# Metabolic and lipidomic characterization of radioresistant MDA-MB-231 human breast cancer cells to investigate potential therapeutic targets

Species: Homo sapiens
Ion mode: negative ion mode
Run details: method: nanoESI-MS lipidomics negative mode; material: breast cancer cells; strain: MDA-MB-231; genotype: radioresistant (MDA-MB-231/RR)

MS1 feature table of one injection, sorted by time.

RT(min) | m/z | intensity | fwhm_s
0.16 | 591.2 | 3.5e3 | 8
0.16 | 911.7 | 3.4e3 | 4
0.16 | 819.7 | 3.4e3 | 2
0.16 | 626.2 | 3.3e3 | 7
0.16 | 820.6 | 3.0e3 | 4
0.16 | 804.8 | 2.7e3 | 2
0.16 | 614.3 | 5.3e3 | 7
0.16 | 559.9 | 5.0e3 | 9
0.16 | 722.6 | 3.6e3 | 2
0.16 | 597.9 | 3.3e3 | 5
0.16 | 1012.7 | 3.0e3 | 7
0.16 | 818.1 | 2.7e3 | 1
0.16 | 590.1 | 5.2e3 | 7
0.16 | 630.9 | 4.3e3 | 4
0.16 | 640.1 | 3.9e3 | 1
0.16 | 861.6 | 3.3e3 | 6
0.16 | 1037.2 | 3.0e3 | 4
0.16 | 811.5 | 2.9e3 | 3
0.16 | 538.1 | 5.4e3 | 17
0.16 | 581.3 | 4.1e3 | 12
0.16 | 550.2 | 4.1e3 | 9
0.16 | 597.3 | 4.1e3 | 4
0.16 | 775.6 | 3.6e3 | 3
0.17 | 748.6 | 6.7e3 | 9
0.17 | 761.4 | 6.3e3 | 4
0.17 | 759.5 | 5.6e3 | 5
0.17 | 888.7 | 3.9e3 | 2
0.17 | 721.7 | 3.6e3 | 1
0.17 | 744.7 | 3.0e3 | 4
0.17 | 608.2 | 6.1e3 | 1
0.17 | 844.4 | 3.1e3 | 5
0.17 | 556.9 | 5.7e3 | 4
0.17 | 580.2 | 4.5e3 | 13
0.17 | 588.9 | 3.9e3 | 1
0.17 | 1087.2 | 3.6e3 | 6
0.17 | 1039.6 | 3.1e3 | 7
0.17 | 1014.5 | 2.7e3 | 5
0.17 | 632.9 | 4.8e3 | 8
0.17 | 559.4 | 4.6e3 | 1
0.17 | 818.6 | 4.5e3 | 4
0.17 | 777.5 | 3.1e3 | 5
0.18 | 1040.5 | 6.2e3 | 1
0.18 | 834.5 | 4.9e3 | 4
0.18 | 617.0 | 4.0e3 | 9
0.18 | 595.7 | 3.4e3 | 2
0.18 | 746.5 | 3.3e3 | 2
0.18 | 809.1 | 5.6e3 | 10
0.18 | 539.4 | 4.0e3 | 2
0.18 | 1037.9 | 3.0e3 | 6
0.18 | 785.1 | 6.5e3 | 1
0.18 | 576.1 | 4.2e3 | 3
0.18 | 1063.7 | 3.3e3 | 5
0.18 | 761.2 | 5.4e3 | 1
0.18 | 593.2 | 3.8e3 | 5
0.18 | 836.2 | 3.1e3 | 2
0.18 | 1069.9 | 2.8e3 | 3
0.18 | 773.9 | 2.7e3 | 3
0.18 | 558.4 | 5.1e3 | 2
0.18 | 576.1 | 4.1e3 | 2
0.19 | 790.5 | 6.2e3 | 9
0.19 | 592.2 | 4.9e3 | 3
0.19 | 583.6 | 4.3e3 | 1
0.19 | 551.1 | 3.8e3 | 5
0.19 | 510.4 | 3.1e3 | 6
0.19 | 693.5 | 3.0e3 | 6
0.19 | 1064.3 | 3.0e3 | 4
0.19 | 1089.6 | 2.9e3 | 4
0.19 | 600.2 | 3.5e3 | 6
0.19 | 550.1 | 3.5e3 | 2
0.19 | 592.6 | 3.3e3 | 3
0.19 | 616.0 | 6.8e3 | 6
0.19 | 609.9 | 6.8e3 | 5
0.19 | 776.7 | 4.6e3 | 1
0.19 | 775.6 | 3.6e3 | 2
0.19 | 628.2 | 2.8e3 | 6
0.19 | 613.2 | 5.1e3 | 11
0.19 | 746.5 | 3.2e3 | 8
0.19 | 865.6 | 3.2e3 | 3
0.20 | 632.2 | 4.7e3 | 8
0.20 | 810.7 | 3.0e3 | 2
0.20 | 832.1 | 3.0e3 | 2
0.20 | 863.7 | 4.8e3 | 4
0.20 | 1089.2 | 3.2e3 | 2
0.20 | 844.5 | 3.2e3 | 7
0.20 | 639.4 | 3.1e3 | 3
0.20 | 556.5 | 3.9e3 | 4
0.20 | 783.2 | 2.8e3 | 4
0.20 | 820.5 | 2.7e3 | 5
0.20 | 1068.3 | 3.2e3 | 7
0.20 | 613.6 | 3.1e3 | 2
0.20 | 604.9 | 2.7e3 | 6
0.21 | 592.1 | 5.4e3 | 6
0.21 | 831.6 | 4.1e3 | 9
0.21 | 634.4 | 3.7e3 | 5
0.21 | 566.4 | 6.7e3 | 3
0.21 | 612.1 | 6.3e3 | 5
0.21 | 606.7 | 5.4e3 | 1
0.21 | 1037.3 | 3.7e3 | 6
0.21 | 838.6 | 3.0e3 | 8
0.21 | 744.6 | 2.9e3 | 4
0.21 | 539.0 | 5.6e3 | 10
0.21 | 640.0 | 4.4e3 | 7
0.21 | 552.2 | 4.3e3 | 6
0.21 | 593.3 | 3.9e3 | 3
0.21 | 836.6 | 3.7e3 | 7
0.21 | 757.4 | 2.7e3 | 6
0.21 | 508.8 | 3.3e3 | 1
0.21 | 791.5 | 3.0e3 | 6
0.21 | 569.1 | 2.9e3 | 11
0.21 | 590.8 | 2.8e3 | 3
0.21 | 579.6 | 2.7e3 | 5
0.21 | 534.6 | 6.2e3 | 2
0.21 | 509.1 | 4.7e3 | 10
0.21 | 633.1 | 4.0e3 | 8
0.21 | 576.0 | 4.0e3 | 3
0.21 | 722.6 | 3.5e3 | 6
0.21 | 820.6 | 3.3e3 | 1
0.21 | 618.1 | 3.3e3 | 7
0.21 | 642.0 | 3.2e3 | 5
0.21 | 1087.6 | 3.1e3 | 12
0.21 | 810.2 | 3.0e3 | 1
0.22 | 886.6 | 6.6e3 | 4
0.22 | 784.1 | 4.9e3 | 11
0.22 | 761.7 | 4.5e3 | 3
0.22 | 1040.5 | 3.6e3 | 8
0.22 | 642.1 | 3.2e3 | 6
0.22 | 626.2 | 3.0e3 | 9
0.22 | 1082.7 | 2.9e3 | 3
0.22 | 533.2 | 2.8e3 | 9
0.22 | 774.6 | 4.0e3 | 3
0.22 | 837.7 | 3.2e3 | 3
0.22 | 742.8 | 3.1e3 | 2
0.22 | 534.0 | 3.1e3 | 8
0.22 | 591.7 | 3.1e3 | 1
0.22 | 636.0 | 3.0e3 | 6
0.22 | 561.3 | 6.5e3 | 2
0.22 | 761.3 | 6.4e3 | 3
0.22 | 596.4 | 6.2e3 | 3
0.22 | 790.7 | 4.6e3 | 1
0.22 | 749.6 | 3.9e3 | 2
0.22 | 1088.5 | 3.3e3 | 5
0.22 | 550.4 | 3.1e3 | 2
0.22 | 863.7 | 4.3e3 | 4
0.22 | 836.4 | 4.1e3 | 7
0.22 | 558.1 | 3.9e3 | 2
0.22 | 582.0 | 3.8e3 | 2
0.22 | 745.6 | 3.6e3 | 10
0.22 | 833.5 | 3.6e3 | 4
0.22 | 819.2 | 3.1e3 | 3
0.22 | 718.6 | 6.0e3 | 4
0.22 | 1068.4 | 3.7e3 | 12
0.22 | 762.8 | 2.8e3 | 1
0.23 | 578.0 | 5.8e3 | 8
0.23 | 785.0 | 5.0e3 | 2
0.23 | 835.6 | 4.5e3 | 4
0.23 | 832.5 | 4.0e3 | 12
0.23 | 606.0 | 3.1e3 | 1
0.23 | 783.2 | 3.0e3 | 5
0.23 | 793.4 | 2.8e3 | 1
0.23 | 627.3 | 2.7e3 | 2
0.23 | 759.6 | 4.8e3 | 2
0.23 | 581.0 | 4.0e3 | 10
0.23 | 1014.6 | 3.6e3 | 6
0.23 | 865.5 | 3.5e3 | 3
0.23 | 539.4 | 3.5e3 | 2
0.23 | 641.1 | 2.8e3 | 9
0.23 | 805.0 | 2.7e3 | 3
0.23 | 561.8 | 6.6e3 | 13
0.23 | 761.1 | 5.9e3 | 1
0.23 | 534.7 | 5.8e3 | 1
0.23 | 887.6 | 5.5e3 | 6
0.23 | 588.0 | 5.4e3 | 6
0.23 | 748.8 | 5.4e3 | 1
0.23 | 606.6 | 5.3e3 | 2
0.23 | 560.1 | 4.4e3 | 18
0.23 | 632.0 | 4.1e3 | 10
0.23 | 598.2 | 3.6e3 | 9
0.23 | 607.6 | 3.5e3 | 3
0.23 | 638.1 | 3.3e3 | 11
0.23 | 1088.5 | 3.3e3 | 7
0.23 | 539.9 | 3.2e3 | 5
0.23 | 589.4 | 3.0e3 | 2
0.23 | 1036.7 | 2.6e3 | 8
0.23 | 789.5 | 6.3e3 | 3
0.23 | 1040.6 | 3.8e3 | 9
0.23 | 552.1 | 3.1e3 | 5
0.23 | 634.2 | 3.1e3 | 5
0.23 | 569.2 | 3.0e3 | 8
0.23 | 722.7 | 3.0e3 | 1
0.23 | 816.4 | 2.9e3 | 11
0.23 | 595.7 | 4.1e3 | 3
0.23 | 614.1 | 3.9e3 | 5
0.23 | 626.4 | 2.9e3 | 2
0.24 | 567.2 | 5.1e3 | 10
0.24 | 759.2 | 4.5e3 | 7
0.24 | 750.6 | 4.5e3 | 4
0.24 | 615.4 | 3.8e3 | 5
0.24 | 1086.6 | 3.6e3 | 9
0.24 | 864.0 | 3.3e3 | 1
0.24 | 578.9 | 3.2e3 | 10
0.24 | 1110.5 | 3.0e3 | 2
0.24 | 804.6 | 2.8e3 | 7
0.24 | 760.7 | 6.4e3 | 1
0.24 | 833.6 | 4.7e3 | 6
0.24 | 762.3 | 4.0e3 | 11
0.24 | 774.3 | 3.3e3 | 2
0.24 | 575.7 | 3.1e3 | 2
0.24 | 1039.7 | 2.9e3 | 6
0.24 | 510.0 | 2.8e3 | 5
0.24 | 1069.6 | 2.7e3 | 4
0.24 | 806.5 | 4.4e3 | 8
0.24 | 831.7 | 4.3e3 | 9
0.24 | 581.2 | 3.9e3 | 6
0.24 | 533.1 | 3.3e3 | 5
0.24 | 508.4 | 3.1e3 | 4
0.24 | 617.3 | 3.0e3 | 2
0.24 | 1061.5 | 3.0e3 | 2
0.24 | 888.3 | 3.0e3 | 1
0.24 | 1037.9 | 2.7e3 | 3
0.24 | 593.3 | 4.4e3 | 5
0.24 | 804.4 | 4.0e3 | 6
0.24 | 1067.8 | 3.7e3 | 4
0.24 | 747.1 | 3.3e3 | 1
0.24 | 1030.7 | 3.2e3 | 3
0.24 | 1092.0 | 3.0e3 | 4
0.24 | 777.6 | 3.0e3 | 4
0.25 | 568.4 | 5.3e3 | 3
0.25 | 560.5 | 4.5e3 | 3
0.25 | 835.5 | 4.4e3 | 9
0.25 | 596.8 | 3.1e3 | 2
0.25 | 551.4 | 2.7e3 | 2
0.25 | 775.8 | 3.4e3 | 2
0.25 | 764.5 | 3.1e3 | 5
0.25 | 622.0 | 3.1e3 | 3
0.25 | 748.3 | 4.8e3 | 1
0.25 | 766.6 | 4.4e3 | 5
0.25 | 589.2 | 4.2e3 | 4
0.25 | 861.6 | 4.2e3 | 6
0.25 | 617.0 | 4.1e3 | 9
0.25 | 632.4 | 3.9e3 | 5
0.25 | 1039.4 | 3.0e3 | 9
0.25 | 1060.1 | 2.7e3 | 6
0.25 | 721.7 | 2.7e3 | 3
0.25 | 595.2 | 5.8e3 | 9
0.25 | 761.6 | 5.1e3 | 3
0.25 | 597.3 | 3.8e3 | 7
0.25 | 511.4 | 3.7e3 | 2
0.25 | 864.8 | 3.6e3 | 2
0.25 | 618.1 | 3.4e3 | 7
0.25 | 634.0 | 3.1e3 | 2
0.25 | 772.5 | 2.7e3 | 7
0.25 | 758.2 | 4.8e3 | 11
0.25 | 834.5 | 4.2e3 | 6
0.25 | 588.6 | 4.1e3 | 5
0.25 | 556.6 | 4.1e3 | 4
0.25 | 595.5 | 4.1e3 | 1
0.25 | 640.1 | 3.9e3 | 9
0.25 | 630.7 | 3.5e3 | 8
0.26 | 718.6 | 6.3e3 | 4
0.26 | 509.1 | 4.8e3 | 15
0.26 | 1066.7 | 4.1e3 | 6
0.26 | 775.6 | 3.9e3 | 6
0.26 | 605.9 | 3.6e3 | 2
0.26 | 792.5 | 2.8e3 | 2
0.26 | 1088.8 | 2.7e3 | 7
0.26 | 568.2 | 5.8e3 | 11
0.26 | 632.9 | 4.3e3 | 9
0.26 | 888.6 | 3.8e3 | 7
0.26 | 722.6 | 3.7e3 | 5
0.26 | 836.7 | 3.4e3 | 7
0.26 | 742.6 | 3.1e3 | 6
0.26 | 775.4 | 3.1e3 | 3
0.26 | 551.7 | 2.7e3 | 3
0.26 | 606.6 | 5.4e3 | 2
0.26 | 540.2 | 4.0e3 | 11
0.26 | 819.4 | 3.9e3 | 5
0.26 | 864.5 | 3.7e3 | 3
0.26 | 549.2 | 3.0e3 | 8
0.26 | 594.9 | 4.8e3 | 2
0.26 | 844.5 | 3.5e3 | 3
0.26 | 1042.6 | 3.1e3 | 8
0.26 | 640.5 | 3.0e3 | 4
0.26 | 776.8 | 2.9e3 | 2
0.26 | 598.7 | 2.7e3 | 3
0.27 | 538.5 | 4.4e3 | 10
0.27 | 632.2 | 3.8e3 | 1
0.27 | 578.7 | 3.3e3 | 2
0.27 | 808.7 | 6.3e3 | 11
0.27 | 593.5 | 5.6e3 | 2
0.27 | 883.6 | 3.9e3 | 4
0.27 | 719.8 | 3.7e3 | 2
0.27 | 1064.1 | 3.3e3 | 1
0.27 | 791.5 | 3.2e3 | 3
0.27 | 837.6 | 2.7e3 | 2
0.27 | 608.2 | 6.7e3 | 2
0.27 | 616.2 | 6.6e3 | 3
0.27 | 536.1 | 6.5e3 | 20
0.27 | 863.7 | 4.8e3 | 6
0.27 | 721.6 | 4.4e3 | 4
0.27 | 750.6 | 4.0e3 | 2
0.27 | 575.9 | 3.6e3 | 5
0.27 | 600.3 | 3.2e3 | 2
0.27 | 598.3 | 3.2e3 | 8
0.27 | 599.8 | 3.1e3 | 3
0.27 | 605.0 | 2.9e3 | 12
0.27 | 587.8 | 5.3e3 | 12
0.27 | 818.4 | 5.1e3 | 6
0.27 | 722.7 | 3.9e3 | 1
0.27 | 614.5 | 3.3e3 | 1
0.28 | 556.9 | 5.5e3 | 6
0.28 | 613.9 | 5.4e3 | 4
0.28 | 630.8 | 4.6e3 | 7
0.28 | 805.5 | 4.4e3 | 10
0.28 | 744.6 | 3.1e3 | 3
0.28 | 693.6 | 3.0e3 | 5
0.28 | 536.5 | 5.7e3 | 1
0.28 | 749.6 | 4.1e3 | 6
0.28 | 591.3 | 3.4e3 | 8
0.28 | 775.6 | 3.0e3 | 1
0.28 | 757.5 | 2.9e3 | 1
0.28 | 751.6 | 2.9e3 | 6
0.28 | 1086.8 | 2.8e3 | 1
0.28 | 1087.1 | 2.8e3 | 3
0.28 | 637.1 | 2.7e3 | 4
0.28 | 509.4 | 4.1e3 | 1
0.28 | 579.9 | 3.7e3 | 6
0.28 | 861.6 | 3.6e3 | 5
0.28 | 598.3 | 3.5e3 | 15
0.28 | 1012.6 | 2.8e3 | 8
0.28 | 792.4 | 2.7e3 | 4
0.28 | 771.7 | 2.7e3 | 4
0.28 | 583.7 | 6.3e3 | 6
0.28 | 774.6 | 3.8e3 | 4
0.28 | 776.5 | 3.6e3 | 5
0.28 | 581.6 | 3.3e3 | 8
0.28 | 510.0 | 2.9e3 | 12
0.28 | 551.1 | 4.1e3 | 5
0.28 | 766.6 | 3.7e3 | 4
0.28 | 830.5 | 2.7e3 | 6
0.29 | 761.3 | 5.4e3 | 3
0.29 | 818.5 | 4.9e3 | 7
0.29 | 582.0 | 4.4e3 | 6
0.29 | 511.1 | 4.4e3 | 8
0.29 | 1087.5 | 2.7e3 | 8
0.29 | 566.5 | 6.0e3 | 1
0.29 | 609.7 | 4.9e3 | 2
0.29 | 577.3 | 3.3e3 | 11
0.29 | 773.7 | 3.1e3 | 8
0.29 | 512.2 | 2.9e3 | 9
0.29 | 831.3 | 2.8e3 | 2
0.29 | 558.4 | 5.6e3 | 6
0.29 | 750.5 | 4.6e3 | 3
0.29 | 567.8 | 3.7e3 | 1
0.29 | 1060.7 | 2.8e3 | 4
0.29 | 612.1 | 5.9e3 | 2
0.29 | 611.4 | 5.1e3 | 2
0.29 | 719.6 | 4.9e3 | 4
0.29 | 1067.8 | 3.5e3 | 4
0.29 | 1062.8 | 3.5e3 | 14
0.29 | 1085.4 | 3.1e3 | 10
0.29 | 744.8 | 2.7e3 | 3
0.29 | 789.7 | 5.8e3 | 1
0.29 | 538.2 | 5.4e3 | 13
0.29 | 631.0 | 4.5e3 | 7
0.29 | 606.3 | 4.1e3 | 6
0.29 | 591.5 | 3.1e3 | 3
0.29 | 509.6 | 2.6e3 | 1
0.30 | 718.6 | 5.6e3 | 3
0.30 | 784.3 | 4.6e3 | 15
0.30 | 811.2 | 3.1e3 | 8
0.30 | 883.5 | 3.2e3 | 7
0.30 | 838.6 | 3.1e3 | 8
0.30 | 864.6 | 3.0e3 | 3
0.30 | 560.7 | 5.0e3 | 3
0.30 | 861.7 | 4.0e3 | 4
0.30 | 591.9 | 3.5e3 | 2
0.30 | 744.6 | 2.9e3 | 6
0.30 | 808.6 | 6.5e3 | 10
0.30 | 886.7 | 6.3e3 | 1
0.30 | 607.7 | 4.8e3 | 2
0.30 | 614.1 | 4.4e3 | 8
0.30 | 819.5 | 4.4e3 | 9
0.30 | 550.3 | 4.1e3 | 5
0.30 | 838.5 | 3.2e3 | 4
0.30 | 783.3 | 3.1e3 | 2
0.30 | 746.7 | 3.1e3 | 6
0.30 | 776.8 | 2.9e3 | 1
0.30 | 811.4 | 2.8e3 | 10
0.31 | 750.6 | 4.3e3 | 4
0.31 | 641.1 | 2.8e3 | 4
0.31 | 548.9 | 2.6e3 | 2
0.31 | 760.9 | 5.8e3 | 4
0.31 | 551.0 | 4.1e3 | 8
0.31 | 1040.5 | 3.8e3 | 9
0.31 | 552.2 | 3.6e3 | 7
0.31 | 1063.9 | 3.4e3 | 1
0.31 | 539.6 | 3.4e3 | 3
0.31 | 716.6 | 3.3e3 | 7
0.31 | 1085.8 | 3.0e3 | 9
0.31 | 836.0 | 2.9e3 | 6
